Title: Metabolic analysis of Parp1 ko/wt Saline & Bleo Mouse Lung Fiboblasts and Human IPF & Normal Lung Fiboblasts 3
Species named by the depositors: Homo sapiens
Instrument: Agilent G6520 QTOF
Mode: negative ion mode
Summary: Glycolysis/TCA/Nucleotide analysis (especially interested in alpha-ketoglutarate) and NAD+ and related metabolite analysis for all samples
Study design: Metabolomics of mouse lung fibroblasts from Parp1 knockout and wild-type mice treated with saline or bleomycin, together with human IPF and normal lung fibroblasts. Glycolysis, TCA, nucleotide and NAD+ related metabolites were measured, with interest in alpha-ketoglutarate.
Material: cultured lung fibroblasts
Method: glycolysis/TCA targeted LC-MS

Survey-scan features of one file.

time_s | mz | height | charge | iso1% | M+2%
120 | 199.169 | 6.5e2 | - | - | -
120 | 1080.011 | 6.2e2 | - | - | -
121 | 767.537 | 5.3e2 | - | - | -
122 | 595.539 | 8.5e2 | - | - | -
122 | 278.152 | 4.9e2 | - | - | -
123 | 727.602 | 9.9e2 | - | - | -
123 | 362.289 | 8.9e2 | - | - | -
123 | 704.568 | 8.1e2 | - | - | -
123 | 419.323 | 5.9e2 | - | - | -
123 | 185.153 | 5.8e2 | - | - | -
123 | 158.081 | 5.3e2 | - | - | -
124 | 683.582 | 1.0e3 | - | - | -
124 | 705.561 | 7.8e2 | - | - | -
124 | 515.290 | 5.7e2 | - | - | -
124 | 675.534 | 5.4e2 | - | - | -
124 | 347.014 | 4.9e2 | - | - | -
125 | 621.313 | 5.0e2 | - | - | -
126 | 187.096 | 8.3e2 | - | - | -
126 | 136.933 | 7.4e2 | - | - | -
126 | 138.020 | 5.0e2 | - | - | -
127 | 728.611 | 7.4e2 | - | - | -
128 | 186.973 | 7.9e2 | - | - | -
128 | 199.167 | 5.5e2 | - | - | -
128 | 884.011 | 5.4e2 | - | - | -
128 | 725.523 | 4.9e2 | - | - | -
129 | 462.347 | 7.8e2 | - | - | -
130 | 386.816 | 5.5e2 | - | - | -
130 | 129.052 | 5.0e2 | - | - | -
132 | 123.012 | 1.0e3 | - | - | -
132 | 396.344 | 7.7e2 | - | - | -
132 | 624.572 | 5.7e2 | - | - | -
133 | 374.295 | 6.5e2 | - | - | -
134 | 299.033 | 1.0e3 | - | - | -
134 | 305.018 | 1.0e3 | - | - | -
134 | 113.021 | 7.5e2 | - | - | -
134 | 151.046 | 6.7e2 | - | - | -
134 | 390.316 | 6.4e2 | - | - | -
134 | 189.007 | 6.3e2 | - | - | -
134 | 209.068 | 5.3e2 | - | - | -
134 | 142.019 | 5.0e2 | - | - | -
